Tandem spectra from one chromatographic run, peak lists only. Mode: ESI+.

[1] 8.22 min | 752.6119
ProductMz|int
121.099|3
147.116|4
161.132|5
215.178|4
243.212|4
317.213|4
335.223|4
353.239|3
369.353|47
383.367|100
453.324|6
453.356|22
467.373|4
479.369|18
479.391|4
493.390|14
551.503|7
553.535|3
563.504|10
577.518|30
591.543|5
605.538|3
694.579|8
699.593|5
717.579|13
735.591|4

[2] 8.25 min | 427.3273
ProductMz|int
104.115|2
118.920|2
162.947|13
180.952|2
184.072|1
185.116|4
240.034|7
264.275|14
406.347|1
418.323|20
427.325|100

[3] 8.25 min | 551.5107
ProductMz|int
107.051|14
108.054|6
109.054|6
149.061|19
150.062|19
151.066|11
163.115|4
167.074|8
168.074|9
169.074|7
170.084|3
205.123|3
420.349|10
421.360|47
422.359|65
477.423|38
477.504|19
478.425|85
491.252|3
534.480|15
551.508|100

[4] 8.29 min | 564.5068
ProductMz|int
123.044|24
165.057|88
183.066|13
221.117|22
361.111|3
361.185|10
361.214|4
435.351|83
473.258|3
491.409|77
519.476|6
529.465|10
547.398|7
547.476|16
547.514|5
547.532|4
547.544|6
564.502|100

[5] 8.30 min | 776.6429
ProductMz|int
59.063|1
165.094|1
184.073|5
313.279|2
339.288|2
369.352|2
477.356|19
479.368|1
503.374|39
577.516|11
603.524|2
759.612|34
776.635|100

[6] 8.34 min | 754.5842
ProductMz|int
161.133|4
333.188|5
351.202|8
367.339|5
369.354|100
401.325|7
701.541|7
719.542|65
737.550|9
754.589|100

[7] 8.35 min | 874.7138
ProductMz|int
293.210|8
523.476|2
547.470|21
549.489|2
557.422|1
575.429|4
577.446|28
601.445|3
601.523|1
603.460|9
605.481|2
611.467|2
629.474|32
631.484|2
815.576|2
815.706|1
816.697|9
839.671|6
857.685|9
857.729|2
874.706|100

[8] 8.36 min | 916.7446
ProductMz|int
184.074|2
277.223|1
489.360|1
551.504|2
573.486|2
575.510|4
577.514|2
587.482|4
587.513|1
601.485|6
601.518|1
613.478|3
613.499|1
615.448|1
617.424|2
617.453|2
625.444|2
643.440|1
643.465|3
757.589|2
757.612|1
794.546|1
815.690|7
815.744|1
829.704|4
849.683|1
854.651|3
863.719|2
867.706|2
872.655|2
881.717|19
898.749|1
899.689|6
899.732|2
899.759|1
916.734|100

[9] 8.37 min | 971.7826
ProductMz|int
59.062|1
339.290|1
575.506|1
576.510|2
577.516|6
578.521|8
601.522|1
602.523|2
603.539|1
604.536|3
638.482|1
654.478|2
672.490|2
674.492|1
679.494|1
680.493|2
698.503|2
876.706|1
900.701|1
911.664|2
911.709|1
918.724|6
935.719|1
936.735|12
954.750|5
971.780|100

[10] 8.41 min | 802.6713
ProductMz|int
102.128|1
184.073|10
313.273|1
339.288|2
369.349|1
501.356|4
503.369|11
505.387|3
529.390|16
577.518|13
603.536|3
767.603|1
784.586|1
785.624|25
802.667|100

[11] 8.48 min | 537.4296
ProductMz|int
161.131|4
229.198|3
243.209|4
287.271|4
369.350|100
537.437|30

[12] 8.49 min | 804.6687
ProductMz|int
100.113|2
102.128|2
339.289|2
369.353|2
376.184|2
413.264|3
414.271|3
477.359|2
503.372|9
505.387|31
507.406|6
530.385|2
531.404|37
577.520|17
579.525|2
603.533|5
787.640|51
804.675|100

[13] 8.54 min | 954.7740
ProductMz|int
307.206|1
313.274|1
339.288|1
475.348|1
517.427|1
575.505|4
576.507|3
577.518|22
589.485|1
599.492|1
601.516|3
602.519|1
603.528|3
615.494|3
617.513|1
619.473|1
623.504|1
625.521|4
635.477|1
637.478|4
638.484|1
639.495|3
655.492|1
663.498|5
681.505|1
769.630|1
795.620|3
853.677|1
861.732|1
901.723|18
919.733|29
936.765|1
937.742|4
954.771|100

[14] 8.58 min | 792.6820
ProductMz|int
88.113|13
491.375|7
493.389|23
495.404|5
519.405|6
577.518|3
603.533|12
775.643|3
790.138|1
792.678|100

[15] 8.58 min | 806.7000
ProductMz|int
60.083|1
88.115|1
102.129|16
184.074|1
369.349|2
370.355|1
375.187|1
377.179|1
399.252|1
493.381|1
493.411|1
507.408|2
509.416|1
521.464|1
532.402|2
533.410|3
535.427|2
549.498|1
575.505|1
575.527|1
577.514|2
603.535|1
604.529|1
605.536|1
617.521|2
631.571|3
746.524|1
746.607|2
771.637|1
771.758|1
789.626|1
789.658|4
789.709|1
804.102|1
806.694|100

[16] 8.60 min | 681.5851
ProductMz|int
161.132|4
243.207|3
259.238|3
277.219|6
295.227|7
313.237|7
369.351|100
370.354|33
496.270|9
552.326|7
552.352|3
608.390|15
639.500|7
663.574|8
664.459|59
664.551|4
664.584|7
681.592|81

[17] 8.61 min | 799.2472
ProductMz|int
59.063|9
113.135|1
119.028|1
149.025|6
150.025|1
167.033|3
184.071|1
261.154|2
279.160|4
369.352|1
391.284|21
392.288|16
437.323|1
521.452|1
543.386|1
551.495|1
577.518|3
605.545|3
606.536|2
606.559|1
702.541|1
739.516|1
763.548|1
763.650|1
764.636|2
781.652|1
799.246|100

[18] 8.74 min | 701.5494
ProductMz|int
147.115|1
148.124|1
161.132|1
277.217|2
287.268|1
295.230|1
296.230|2
333.204|10
368.337|1
369.351|15
370.355|29
371.358|29
372.363|11
383.366|2
554.499|1
566.494|1
648.576|4
666.584|10
683.563|1
684.586|2
701.546|100

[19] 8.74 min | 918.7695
ProductMz|int
259.205|1
277.219|2
491.363|1
521.421|1
531.405|1
551.503|2
565.522|1
575.505|4
577.515|5
587.498|1
589.514|11
599.457|1
601.459|1
601.491|3
603.500|4
605.510|1
613.480|9
615.494|4
619.434|1
621.505|2
627.465|1
641.523|1
645.496|3
745.589|1
759.619|8
783.659|1
831.686|2
851.699|1
851.724|2
865.720|5
865.766|1
869.716|2
883.732|19
901.693|3
901.724|3
918.757|100

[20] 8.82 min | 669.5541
ProductMz|int
147.117|4
149.129|2
151.149|3
161.135|3
229.196|2
259.250|3
273.254|2
279.092|2
287.269|3
301.212|12
319.301|2
365.318|4
367.337|9
369.351|65
370.349|2
396.354|8
634.577|4
634.599|5
651.640|10
651.662|8
669.560|100

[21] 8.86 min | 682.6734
ProductMz|int
282.279|3
300.288|2
318.299|2
369.350|4
370.355|3
383.315|8
409.332|10
577.517|8
646.649|4
647.592|2
664.657|53
665.461|4
682.667|100

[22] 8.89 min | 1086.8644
ProductMz|int
293.212|15
311.222|17
369.352|100
391.283|3
679.564|30
696.589|61
1086.861|68

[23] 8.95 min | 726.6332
ProductMz|int
135.117|3
147.117|4
161.133|6
175.146|5
189.165|3
243.208|5
257.227|3
291.196|3
295.227|10
302.222|3
315.313|3
321.261|3
323.263|3
369.354|76
370.355|24
371.358|15
383.361|4
395.366|3
397.382|83
673.592|5
677.545|5
691.602|23
708.633|8
709.599|7
726.632|100

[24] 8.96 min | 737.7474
ProductMz|int
88.114|32
264.268|4
282.281|1
319.233|1
370.353|1
383.366|11
384.372|15
632.635|17
650.645|9
702.561|2
702.591|3
720.541|1
720.583|2
737.749|100

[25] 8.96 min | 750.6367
ProductMz|int
88.113|11
147.120|4
243.215|4
301.215|5
319.230|12
337.238|4
369.353|21
370.359|5
397.385|100
633.635|8
672.569|6
697.594|4
701.528|3
709.375|35
715.610|7
733.540|4
733.606|8
750.628|48

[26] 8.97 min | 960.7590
ProductMz|int
309.224|1
337.275|1
339.290|1
599.502|10
613.485|1
615.500|1
621.487|3
623.506|4
625.518|4
645.489|2
663.503|1
925.729|29
943.742|4
960.747|100

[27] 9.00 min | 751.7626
ProductMz|int
88.114|10
102.130|12
369.353|7
370.352|6
397.384|32
398.387|41
674.548|4
694.352|3
709.377|3
710.381|100
711.378|9
716.635|3
734.615|4
751.763|47

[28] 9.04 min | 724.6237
ProductMz|int
135.118|3
161.131|3
203.181|3
243.211|4
293.209|8
303.232|3
321.237|4
369.350|100
370.355|10
371.359|10
397.383|40
689.582|11
707.590|15
724.616|76

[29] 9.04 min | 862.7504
ProductMz|int
261.221|6
545.455|8
549.486|26
571.470|14
573.488|13
575.498|4
589.476|3
599.500|8
809.697|7
827.710|100
845.706|4
862.744|52

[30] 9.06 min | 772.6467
ProductMz|int
88.114|7
184.072|3
207.036|2
221.085|4
271.126|1
273.107|2
285.183|1
295.103|3
327.197|2
355.202|1
369.112|1
369.130|1
369.355|4
411.257|3
475.357|2
511.395|1
567.474|5
587.421|2
597.482|11
599.450|1
599.509|2
623.530|1
623.553|1
643.489|7
653.557|4
687.626|1
699.557|25
754.570|1
755.629|1
772.646|100

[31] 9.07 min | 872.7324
ProductMz|int
277.216|5
561.487|14
573.450|7
575.469|19
577.519|4
599.486|5
601.479|4
613.482|23
615.498|5
837.689|3
855.712|100
872.726|99

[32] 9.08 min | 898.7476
ProductMz|int
179.144|1
184.072|4
277.216|2
313.270|1
339.291|1
523.454|2
537.486|2
541.469|2
549.495|1
561.486|5
563.503|8
571.478|2
573.488|3
575.502|5
577.521|4
583.470|1
587.506|7
597.490|5
598.485|2
599.485|5
601.477|4
601.511|4
603.513|1
604.533|2
611.477|2
613.487|6
615.497|1
811.611|2
853.710|2
853.732|3
853.768|1
863.709|17
878.948|1
880.743|2
881.732|32
898.738|100

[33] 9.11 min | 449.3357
ProductMz|int
59.064|100
345.089|6

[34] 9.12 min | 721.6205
ProductMz|int
59.063|6
161.135|1
189.170|1
204.178|1
259.246|1
287.271|1
300.202|1
317.210|1
318.216|2
335.212|1
335.227|1
336.227|3
337.273|2
338.276|1
353.180|1
367.334|1
369.351|19
370.355|23
383.353|1
423.371|1
424.387|2
580.532|2
686.556|2
686.577|1
686.615|15
704.570|5
704.614|2
704.653|1
721.616|100

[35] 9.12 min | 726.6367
ProductMz|int
88.114|4
369.352|22
397.384|100
398.389|5
399.391|4
673.602|5
691.607|11
709.614|3
726.633|71

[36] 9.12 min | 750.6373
ProductMz|int
88.113|30
147.117|3
161.132|3
243.212|3
301.217|5
319.227|3
337.235|5
369.352|29
397.383|100
709.377|33
715.614|6
733.606|4

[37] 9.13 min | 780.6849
ProductMz|int
59.065|1
88.114|1
102.128|19
161.136|1
184.078|1
239.054|1
369.349|3
370.350|1
475.325|2
481.389|1
491.335|1
493.342|1
549.487|1
659.556|1
721.481|1
727.604|1
727.641|1
745.593|1
745.630|8
762.642|2
763.574|1
778.172|1
780.683|100

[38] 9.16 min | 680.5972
ProductMz|int
161.132|3
367.336|17
369.351|100
495.267|6
551.325|6
607.392|9
645.557|43
663.453|26
680.607|26

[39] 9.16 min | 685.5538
ProductMz|int
161.132|3
299.200|2
317.211|18
369.349|60
370.353|4
371.358|2
411.347|3
439.374|2
440.379|3
468.411|5
685.550|100

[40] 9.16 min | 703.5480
ProductMz|int
135.118|2
147.118|3
161.131|3
175.149|2
184.074|2
197.123|2
233.226|2
299.198|2
317.210|12
318.213|8
335.219|2
367.338|3
369.352|51
370.355|45
685.547|2
686.558|43
703.549|100

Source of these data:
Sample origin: Rattus norvegicus
Study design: Plasma metabolomics of high and low capacity running rats fed ad libitum or calorie restricted (40%) for one year. Animals were sampled fed or fasted. The aim is to link caloric restriction effects to intrinsic oxidative capacity.
Treatment: caloric restriction 40%
Method: reversed phase LC-QTOF
Material: plasma
Time: 52 weeks of diet
Feeding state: Fed
Genotype: low capacity runner
Dataset: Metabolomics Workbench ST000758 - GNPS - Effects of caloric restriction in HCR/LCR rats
